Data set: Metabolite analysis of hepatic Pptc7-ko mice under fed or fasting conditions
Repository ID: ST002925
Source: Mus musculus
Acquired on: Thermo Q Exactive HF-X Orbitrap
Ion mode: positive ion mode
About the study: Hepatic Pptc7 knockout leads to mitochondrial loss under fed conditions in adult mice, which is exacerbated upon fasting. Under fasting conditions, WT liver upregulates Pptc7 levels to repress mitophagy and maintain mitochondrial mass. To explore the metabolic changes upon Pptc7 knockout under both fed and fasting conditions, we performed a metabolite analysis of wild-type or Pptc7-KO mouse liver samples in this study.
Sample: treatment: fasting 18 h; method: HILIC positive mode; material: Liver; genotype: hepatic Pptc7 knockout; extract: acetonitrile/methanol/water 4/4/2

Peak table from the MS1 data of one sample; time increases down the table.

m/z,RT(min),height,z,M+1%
267.816,2.19,3.7e5,-,-
338.341,2.22,7.5e5,1,30
139.050,2.22,6.3e5,-,-
316.175,2.22,4.3e5,-,-
489.318,2.22,3.7e5,-,-
179.118,2.22,3.5e5,-,-
932.555,2.23,1.5e6,1,28
812.543,2.23,8.4e5,1,54
723.483,2.23,7.5e5,1,48
420.237,2.23,6.6e5,1,27
444.383,2.24,5.6e5,1,34
454.170,2.26,8.2e5,-,-
399.307,2.26,3.4e5,-,-
103.070,2.29,7.9e5,-,-
443.334,2.30,3.8e5,-,-
687.441,2.32,6.4e5,-,-
726.461,2.33,9.9e5,-,-
355.281,2.33,3.7e5,-,-
332.315,2.34,1.0e6,-,-
111.519,2.34,5.2e5,-,-
121.072,2.35,6.4e5,-,-
721.505,2.37,2.0e6,1,45
374.362,2.37,5.7e5,1,23
269.181,2.37,4.9e5,-,-
466.534,2.37,4.4e5,-,-
267.032,2.37,4.2e5,-,-
437.193,2.38,4.1e6,1,27
494.565,2.38,7.8e5,1,33
362.326,2.38,5.8e5,-,-
522.596,2.38,4.0e5,-,-
84.045,2.38,3.7e5,-,-
268.388,2.40,3.9e5,-,-
430.367,2.42,9.0e5,-,-
554.254,2.42,5.1e5,-,-
144.065,2.43,1.1e6,-,-
686.438,2.44,2.5e6,-,-
161.092,2.44,2.4e6,-,-
74.097,2.44,1.4e6,-,-
370.294,2.44,8.8e5,1,25
267.817,2.44,3.8e5,-,-
304.284,2.45,3.0e6,-,-
683.310,2.45,1.1e6,1,32
481.280,2.45,8.4e5,-,-
272.294,2.45,6.1e5,1,22
232.061,2.45,6.0e5,-,-
290.295,2.45,5.0e5,-,-
245.266,2.45,3.9e5,-,-
139.042,2.46,1.3e6,-,-
244.263,2.48,2.0e6,-,-
210.079,2.48,1.2e6,-,-
805.376,2.48,9.8e5,1,36
309.130,2.48,7.0e5,-,-
305.287,2.48,6.2e5,-,-
291.272,2.48,5.7e5,-,-
160.097,2.48,4.4e5,-,-
480.277,2.49,3.1e6,-,-
682.307,2.49,2.9e6,-,-
477.175,2.49,1.4e6,1,25
560.262,2.49,1.2e6,1,34
365.177,2.49,6.9e5,-,-
473.264,2.49,6.3e5,-,-
257.099,2.49,5.4e5,-,-
812.515,2.49,5.1e5,-,-
576.236,2.49,4.0e5,-,-
645.239,2.49,3.9e5,-,-
269.101,2.50,3.0e6,-,-
346.331,2.50,1.9e6,1,23
268.389,2.50,7.9e5,-,-
267.823,2.50,5.1e5,-,-
74.097,2.51,1.4e6,-,-
341.221,2.52,4.7e5,-,-
266.088,2.54,7.9e5,-,-
290.268,2.55,3.1e6,-,-
936.718,2.55,4.8e5,1,63
104.993,2.56,3.6e6,-,-
585.374,2.59,6.2e5,-,-
461.272,2.63,3.7e5,-,-
356.351,2.67,2.3e6,1,24
460.268,2.67,1.3e6,-,-
214.252,2.68,4.2e5,-,-
708.510,2.70,2.7e6,-,-
798.506,2.70,1.7e6,1,51
358.367,2.70,1.4e6,1,22
293.190,2.70,7.3e5,-,-
550.265,2.70,4.9e5,1,35
695.498,2.70,3.8e5,-,-
119.086,2.71,8.4e5,-,-
123.055,2.72,2.6e6,-,-
268.180,2.72,1.5e6,-,-
107.967,2.76,1.7e6,-,-
709.514,2.77,1.3e6,1,29
694.495,2.78,8.2e5,-,-
372.347,2.78,5.7e5,-,-
446.253,2.78,4.5e5,-,-
99.056,2.81,9.9e5,-,-
148.982,2.81,5.4e5,-,-
107.967,2.83,1.8e6,-,-
128.107,2.83,1.0e6,-,-
189.073,2.84,1.4e6,-,-
163.123,2.84,1.4e6,1,13
130.159,2.86,1.6e6,-,-
164.956,2.87,3.5e5,-,-
218.175,2.95,3.8e5,-,-
137.150,2.96,5.4e5,-,-
485.503,2.96,4.8e5,-,-
532.312,2.96,4.2e5,-,-
326.305,2.96,3.5e5,-,-
406.202,2.97,1.3e6,1,26
515.286,2.97,6.5e5,-,-
478.261,2.97,4.3e5,1,35
130.159,2.99,2.0e6,-,-
139.914,2.99,1.5e6,-,-
84.064,2.99,5.3e5,-,-
127.073,3.00,4.8e5,-,-
374.362,3.03,4.4e5,-,-
808.483,3.06,4.2e5,-,-
536.264,3.07,2.6e6,1,27
514.282,3.07,1.8e6,-,-
496.272,3.07,1.8e6,1,31
701.408,3.07,1.8e6,1,44
531.309,3.07,1.3e6,-,-
558.246,3.07,1.0e6,1,36
650.321,3.07,8.4e5,-,-
272.185,3.07,6.0e5,-,-
337.273,3.07,4.0e5,-,-
104.992,3.09,3.2e6,-,-
316.181,3.09,6.6e5,-,-
346.331,3.14,2.0e6,1,19
936.718,3.14,7.8e5,1,68
173.067,3.14,7.4e5,-,-
104.993,3.15,3.2e6,-,-
242.284,3.15,1.7e6,1,23
174.149,3.15,1.5e6,1,14
874.562,3.15,8.0e5,1,72
112.051,3.16,1.3e6,-,-
272.258,3.16,1.1e6,-,-
258.108,3.16,4.9e5,-,-
234.206,3.16,3.7e5,-,-
276.280,3.18,3.6e6,1,7
274.569,3.18,5.7e5,-,-
214.216,3.18,4.9e5,-,-
213.115,3.18,4.1e5,-,-
256.263,3.19,7.1e5,-,-
273.165,3.19,6.0e5,-,-
137.439,3.19,5.8e5,-,-
275.389,3.19,5.7e5,-,-
136.654,3.19,5.5e5,-,-
854.565,3.19,3.8e5,1,57
801.497,3.19,3.8e5,-,-
74.097,3.20,1.5e6,-,-
104.107,3.20,1.2e6,-,-
214.141,3.21,6.3e5,-,-
239.248,3.21,6.2e5,-,-
822.476,3.22,7.2e5,-,-
179.075,3.22,4.9e5,-,-
110.035,3.22,3.9e5,-,-
107.967,3.23,1.7e6,-,-
181.009,3.23,8.2e5,-,-
160.025,3.23,5.0e5,-,-
138.043,3.24,3.6e6,1,6
273.084,3.24,1.8e6,1,12
799.489,3.24,1.8e6,1,50
821.473,3.24,1.3e6,-,-
295.066,3.24,1.2e6,-,-
217.081,3.24,1.2e6,-,-
652.337,3.24,6.9e5,1,39
241.191,3.24,5.0e5,-,-
551.249,3.24,3.5e5,-,-
250.104,3.26,1.2e6,1,13
332.315,3.26,8.6e5,-,-
136.940,3.27,1.3e6,-,-
260.258,3.27,5.5e5,-,-
213.232,3.29,3.8e5,-,-
320.306,3.32,4.9e5,-,-
126.077,3.32,3.4e5,-,-
130.086,3.36,2.1e6,-,-
137.065,3.36,5.6e5,-,-
234.077,3.36,4.9e5,-,-
190.053,3.36,3.8e5,-,-
248.249,3.36,9.0e5,-,-
345.220,3.36,3.8e5,-,-
230.051,3.37,4.6e5,-,-
244.227,3.37,3.8e5,-,-
136.048,3.40,3.1e6,-,-
489.318,3.41,5.4e5,-,-
107.967,3.43,1.9e6,-,-
228.232,3.43,3.7e5,-,-
799.510,3.48,4.2e5,-,-
136.048,3.54,3.5e6,-,-
528.270,3.54,3.1e6,1,27
227.125,3.54,2.1e6,-,-
372.346,3.54,1.0e6,1,28
399.127,3.54,4.9e5,-,-
152.022,3.54,5.5e5,-,-
177.074,3.54,5.1e5,-,-
232.227,3.54,3.5e5,-,-
115.063,3.56,1.1e6,-,-
155.092,3.59,5.9e5,-,-
778.515,3.62,8.4e5,-,-
550.446,3.62,6.3e5,1,41
359.235,3.62,4.3e5,-,-
114.145,3.62,4.3e5,-,-
892.693,3.62,3.7e5,-,-
377.145,3.62,1.5e6,-,-
709.514,3.62,9.4e5,-,-
286.310,3.62,8.3e5,-,-
205.097,3.62,3.4e5,-,-
112.087,3.64,1.4e6,-,-
146.100,3.65,3.8e5,-,-
166.072,3.67,3.0e6,-,-
142.086,3.70,5.8e5,-,-
694.495,3.71,6.0e5,-,-
270.315,3.71,4.5e5,-,-
188.074,3.72,3.4e5,-,-
123.055,3.73,2.5e6,-,-
152.070,3.74,5.5e5,-,-
258.279,3.75,3.0e6,1,17
300.289,3.76,6.3e5,1,22
139.914,3.79,1.7e6,-,-
94.065,3.80,7.5e5,-,-
201.160,3.80,3.4e5,-,-
114.091,3.82,8.6e5,-,-
119.060,3.83,2.1e6,-,-
282.279,3.83,1.0e6,1,21
94.065,3.84,1.3e6,-,-
104.993,3.87,3.5e6,-,-
71.061,3.87,8.6e5,-,-
262.237,3.89,2.8e6,1,17
440.373,3.89,6.9e5,-,-
198.043,3.89,3.8e5,-,-
147.076,3.89,3.7e5,-,-
119.060,3.90,3.2e6,-,-
877.572,3.90,5.2e5,-,-
293.074,3.90,4.8e5,-,-
913.527,3.90,4.0e5,1,63
93.057,3.90,3.8e5,-,-
271.092,3.91,1.3e6,-,-
560.262,3.91,1.3e6,1,38
438.357,3.91,9.7e5,1,39
242.284,3.91,8.5e5,-,-
194.067,3.91,6.5e5,-,-
414.357,3.91,4.8e5,-,-
211.921,3.92,6.6e5,-,-
211.110,3.92,5.7e5,-,-
627.325,3.92,5.3e5,-,-
123.941,3.93,1.7e6,-,-
198.196,3.93,4.1e5,-,-
576.236,3.93,3.5e5,-,-
94.065,3.94,1.8e6,1,9
196.095,3.94,4.0e5,-,-
119.060,3.95,3.4e6,-,-
118.065,3.95,2.2e6,1,11
587.369,3.95,1.5e6,-,-
212.319,3.96,1.5e6,-,-
402.357,3.96,1.4e6,1,23
211.914,3.96,8.1e5,-,-
77.039,3.96,5.9e5,-,-
480.277,3.97,3.7e6,1,37
538.280,3.97,2.9e6,1,37
195.091,3.97,2.7e6,-,-
626.321,3.97,1.3e6,-,-
412.341,3.97,1.1e6,1,28
226.097,3.97,7.0e5,-,-
486.224,3.97,4.9e5,-,-
277.921,3.97,4.1e5,-,-
118.065,3.99,2.2e6,-,-
211.364,3.99,1.1e6,-,-
212.876,3.99,1.1e6,-,-
183.185,4.00,1.9e6,1,12
588.373,4.00,5.2e5,-,-
232.118,4.01,1.9e6,1,13
446.398,4.02,5.4e5,-,-
137.046,4.03,2.3e6,-,-
410.325,4.03,8.0e5,-,-
408.310,4.03,5.7e5,-,-
208.918,4.03,5.4e5,-,-
107.967,4.04,2.1e6,-,-
212.318,4.04,5.6e5,-,-
192.944,4.04,5.2e5,-,-
190.020,4.04,4.0e5,-,-
150.076,4.04,3.9e5,-,-
175.022,4.05,4.3e5,-,-
386.326,4.06,8.2e5,1,25
384.310,4.07,2.3e6,1,22
631.122,4.07,4.3e5,-,-
214.252,4.08,4.2e6,1,14
153.040,4.08,1.6e6,-,-
293.895,4.08,4.5e5,-,-
296.139,4.08,3.4e5,-,-
382.294,4.11,1.2e6,1,27
158.117,4.11,4.0e5,-,-
374.325,4.12,3.4e5,-,-
272.185,4.16,1.6e6,1,17
126.066,4.16,9.4e5,-,-
358.294,4.17,8.5e5,-,-
356.279,4.21,1.9e6,1,25
432.383,4.21,5.0e5,-,-
174.185,4.24,2.5e6,1,11
148.993,4.24,2.3e6,-,-
368.352,4.26,9.8e5,1,25
329.279,4.26,3.8e5,-,-
328.320,4.27,4.9e5,-,-
226.082,4.33,7.2e5,-,-
186.221,4.33,7.0e5,-,-
129.077,4.33,4.9e5,-,-
774.532,4.34,9.5e5,-,-
330.263,4.34,6.4e5,1,20
328.247,4.35,2.2e6,1,19
342.336,4.35,9.5e5,1,25
164.967,4.35,4.9e5,-,-
248.168,4.35,4.6e5,-,-
340.320,4.35,4.5e5,-,-
170.190,4.35,3.8e5,-,-
375.168,4.41,3.6e5,-,-
353.186,4.43,3.4e6,1,19
300.289,4.43,2.9e6,1,20
516.298,4.43,1.0e6,1,35
798.505,4.43,7.4e5,-,-
775.535,4.43,4.8e5,-,-
438.196,4.43,4.6e5,-,-
727.464,4.43,4.2e5,-,-
645.239,4.43,3.6e5,-,-
192.149,4.44,4.2e5,-,-
157.170,4.48,6.0e5,-,-
217.191,4.49,8.4e5,-,-
302.232,4.52,4.5e5,-,-
228.232,4.53,1.1e6,1,16
228.268,4.53,7.9e5,1,20
112.087,4.54,2.9e6,-,-
232.118,4.54,6.1e5,-,-
182.190,4.54,4.0e5,-,-
164.056,4.59,1.0e6,-,-
333.200,4.60,6.5e5,-,-
272.258,4.61,8.7e5,1,20
505.410,4.61,7.5e5,1,38
201.159,4.61,3.9e5,-,-
799.509,4.61,3.9e5,-,-
345.256,4.61,3.8e5,-,-
793.607,4.62,1.5e6,-,-
131.156,4.64,4.0e5,-,-
792.603,4.65,2.4e6,-,-
149.018,4.65,1.2e6,-,-
216.141,4.65,9.5e5,-,-
202.216,4.65,7.7e5,-,-
794.610,4.65,4.0e5,-,-
74.097,4.66,1.5e6,-,-
170.165,4.68,5.2e5,-,-
282.278,4.72,1.7e6,1,20
312.325,4.72,3.7e5,-,-
126.895,4.72,3.6e5,-,-
200.237,4.75,3.4e6,1,14
289.248,4.75,6.0e5,-,-
123.055,4.77,2.7e6,-,-
164.992,4.77,3.6e5,-,-
274.201,4.78,6.0e5,-,-
165.924,4.78,3.7e5,-,-
270.315,4.79,7.1e5,-,-
167.922,4.83,3.7e5,-,-
280.263,4.83,3.6e5,-,-
238.180,4.85,4.2e5,-,-
344.315,4.86,6.6e5,1,29
166.097,4.86,6.1e5,-,-
286.310,4.94,1.2e6,1,21
175.126,4.94,6.6e5,-,-
254.105,4.97,3.4e6,1,10
172.206,4.97,7.6e5,-,-
276.087,4.98,1.0e6,-,-
242.284,4.98,6.2e5,1,17
272.294,4.99,7.5e5,-,-
174.149,4.99,7.0e5,-,-
125.071,5.06,6.8e5,-,-
162.058,5.07,3.5e5,-,-
258.279,5.09,4.0e6,1,18
317.287,5.09,7.1e5,-,-
156.157,5.10,4.0e5,-,-
156.138,5.12,5.3e5,-,-
329.279,5.13,4.2e6,1,20
316.284,5.13,3.3e6,-,-
200.164,5.15,4.5e5,-,-
155.154,5.16,3.8e6,-,-
190.014,5.23,5.4e5,-,-
227.970,5.25,9.0e5,-,-
296.973,5.25,5.0e5,-,-
401.003,5.25,4.3e5,-,-
750.517,5.25,3.4e5,-,-
211.996,5.28,2.5e6,-,-
305.225,5.28,5.2e5,-,-
166.072,5.28,5.2e5,-,-
298.114,5.29,7.4e5,-,-
253.022,5.29,5.1e5,-,-
892.692,5.34,1.8e6,1,69
246.169,5.35,5.7e5,-,-
97.076,5.42,9.9e5,-,-
186.221,5.42,7.9e5,1,16
364.284,5.44,1.3e6,1,29
106.086,5.46,3.4e5,-,-
317.189,5.49,2.0e6,1,19
172.079,5.52,5.1e5,-,-
358.237,5.54,5.6e5,1,33
301.194,5.56,3.5e5,-,-
